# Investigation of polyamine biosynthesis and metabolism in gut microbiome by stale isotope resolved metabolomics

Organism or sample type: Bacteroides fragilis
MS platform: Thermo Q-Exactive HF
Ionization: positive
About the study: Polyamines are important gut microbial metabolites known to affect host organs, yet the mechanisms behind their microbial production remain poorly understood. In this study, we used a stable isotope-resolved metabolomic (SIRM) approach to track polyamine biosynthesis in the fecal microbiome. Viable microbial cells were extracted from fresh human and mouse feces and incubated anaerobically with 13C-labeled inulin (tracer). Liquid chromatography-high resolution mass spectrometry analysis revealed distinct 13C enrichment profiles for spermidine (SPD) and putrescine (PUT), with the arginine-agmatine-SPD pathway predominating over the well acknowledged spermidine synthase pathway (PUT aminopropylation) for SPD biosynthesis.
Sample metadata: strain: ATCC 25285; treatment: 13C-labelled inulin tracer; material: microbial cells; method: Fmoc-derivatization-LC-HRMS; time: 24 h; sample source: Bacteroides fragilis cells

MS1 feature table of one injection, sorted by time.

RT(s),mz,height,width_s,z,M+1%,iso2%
913,163.0979,2.3e6,4,-,-,-
913,140.0819,1.9e6,4,-,-,-
913,99.0922,1.1e6,4,-,-,-
914,97.0765,4.3e6,5,-,-,-
914,111.0920,3.2e6,3,-,-,-
914,136.0870,1.7e6,4,-,-,-
914,101.0795,1.4e6,26,-,-,-
916,453.3198,9.8e5,14,1,19,-
918,85.0402,1.4e6,3,-,-,-
918,83.0610,7.6e6,4,-,-,-
918,123.0793,4.0e6,4,-,-,-
918,81.0454,2.4e6,3,-,-,-
918,523.3244,2.3e6,13,1,30,7
918,518.3691,1.9e6,12,1,31,7
918,82.0532,1.2e6,4,-,-,-
919,452.3160,3.0e6,15,-,-,-
920,101.0720,8.5e5,4,-,-,-
921,111.0206,5.8e6,8,-,-,-
921,112.0183,2.3e6,11,-,-,-
922,312.3261,8.3e5,22,-,-,-
922,123.0794,5.5e6,4,-,-,-
922,82.0532,1.7e6,4,-,-,-
922,113.0713,1.3e6,4,-,-,-
923,81.0454,2.3e6,4,-,-,-
923,111.0206,7.7e6,9,-,-,-
923,130.1592,4.3e6,52,-,-,-
923,97.0765,3.4e6,10,-,-,-
923,87.0923,2.4e6,8,-,-,-
925,364.3574,1.3e6,17,-,-,-
926,533.2436,1.7e6,3,1,43,-
927,359.3156,3.9e6,12,1,24,-
927,341.3051,3.4e6,10,1,20,-
927,524.3737,1.1e6,18,-,-,-
930,621.6293,8.3e5,9,1,42,-
930,97.0765,2.5e6,5,-,-,-
930,111.5222,8.0e5,23,-,-,-
932,572.5249,2.1e6,13,1,42,-
932,85.0402,1.4e6,4,-,-,-
932,113.0713,9.1e5,2,-,-,-
932,325.3212,8.2e5,12,-,-,-
